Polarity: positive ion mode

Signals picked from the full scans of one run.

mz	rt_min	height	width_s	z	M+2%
298.576	1.88	2.7e1	2	-	-
232.012	1.88	1.6e1	4	-	-
246.156	1.88	1.2e1	4	-	-
152.059	1.89	6.1e1	3	-	-
290.985	1.89	3.6e1	5	-	-
201.994	1.89	1.4e1	3	-	-
189.960	1.89	2.7e1	6	-	-
189.128	1.91	3.3e1	3	-	-
170.048	1.91	2.6e1	5	-	-
169.017	1.93	3.0e1	6	-	-
544.188	1.93	1.1e1	5	-	-
462.258	1.94	2.5e1	4	-	-
229.158	1.98	4.8e1	5	-	-
141.961	1.99	5.0e1	6	-	-
241.160	1.99	4.8e1	5	-	-
219.137	1.99	4.0e1	5	-	-
130.969	2.00	2.4e1	3	-	-
311.134	2.00	1.7e1	5	-	-
165.055	2.00	1.1e1	3	-	-
128.951	2.00	1.8e1	3	-	-
116.072	2.02	4.1e1	4	-	-
258.150	2.03	4.1e1	4	-	-
137.052	2.05	1.6e1	2	-	-
307.094	2.07	1.8e1	4	-	-
128.955	2.08	2.0e1	3	-	-
111.020	2.10	1.5e1	8	-	-
158.007	2.10	1.3e1	13	-	-
158.964	2.13	4.1e1	8	-	-
550.116	2.13	1.1e1	4	-	-
203.145	2.16	2.7e1	2	-	-
113.967	2.18	5.5e1	20	-	-
481.113	2.18	2.6e1	4	-	-
115.967	2.20	1.2e1	7	-	-
130.969	2.24	2.7e1	7	-	-
102.094	2.25	2.1e1	17	-	-
491.193	2.26	3.1e1	3	-	-
335.135	2.26	1.8e1	3	-	-
160.082	2.27	3.3e1	4	-	-
296.130	2.27	3.2e1	5	-	-
151.099	2.27	1.6e1	5	-	-
239.110	2.27	2.8e1	3	-	-
253.127	2.27	2.1e1	5	-	-
186.954	2.28	1.9e1	2	-	-
539.129	2.28	1.1e1	4	-	-
538.132	2.30	5.6e1	4	-	-
141.055	2.30	1.4e1	3	-	-
114.075	2.30	1.2e1	4	-	-
140.050	2.30	1.1e1	6	-	-
114.972	2.30	1.1e1	11	-	-
102.091	2.31	1.8e1	5	-	-
128.953	2.32	2.5e1	17	-	-
186.964	2.33	1.3e1	4	-	-
130.966	2.35	2.6e1	6	-	-
314.183	2.35	1.9e1	5	-	-
215.145	2.36	2.7e1	9	-	-
297.107	2.37	1.6e1	4	-	-
130.972	2.38	2.5e1	4	-	-
179.051	2.40	5.4e1	5	-	-
121.088	2.41	2.5e1	3	-	-
169.051	2.44	5.6e1	2	-	-
155.003	2.44	2.7e1	7	-	-
111.022	2.44	1.6e1	5	-	-
158.968	2.48	4.4e1	4	-	-
215.141	2.48	2.6e1	5	-	-
116.072	2.49	3.3e1	5	-	-
304.149	2.49	2.5e1	3	-	-
279.110	2.50	4.4e1	2	-	-
128.957	2.50	2.7e1	11	-	-
158.005	2.50	1.3e1	4	-	-
180.095	2.52	2.2e1	3	-	-
322.224	2.54	3.8e1	3	-	-
452.179	2.54	2.7e1	5	-	-
103.057	2.55	4.8e1	3	-	-
107.050	2.55	2.3e1	3	-	-
745.379	2.55	3.2e1	6	-	-
179.070	2.57	2.8e1	3	-	-
128.953	2.57	2.7e1	11	-	-
186.960	2.57	1.5e1	6	-	-
111.022	2.60	2.3e1	9	-	-
130.969	2.60	2.2e1	6	-	-
406.173	2.62	1.4e1	4	-	-
137.027	2.63	1.6e1	4	-	-
252.077	2.64	2.0e1	2	-	-
155.040	2.65	3.7e1	4	-	-
195.124	2.65	3.3e1	4	-	-
157.135	2.65	2.5e1	3	-	-
185.992	2.65	1.0e1	6	-	-
203.145	2.66	4.7e1	3	-	-
261.048	2.66	3.7e1	2	-	-
433.199	2.66	2.7e1	3	-	-
441.158	2.69	1.9e1	4	-	-
202.111	2.70	4.8e1	3	-	-
158.968	2.72	5.0e1	9	-	-
201.126	2.72	3.2e1	2	-	-
116.073	2.73	1.5e1	3	-	-
279.136	2.74	5.9e1	4	-	-
158.081	2.74	1.5e1	3	-	-
360.225	2.74	1.2e1	5	-	-
102.094	2.76	2.1e1	16	-	-
177.057	2.76	1.6e1	5	-	-
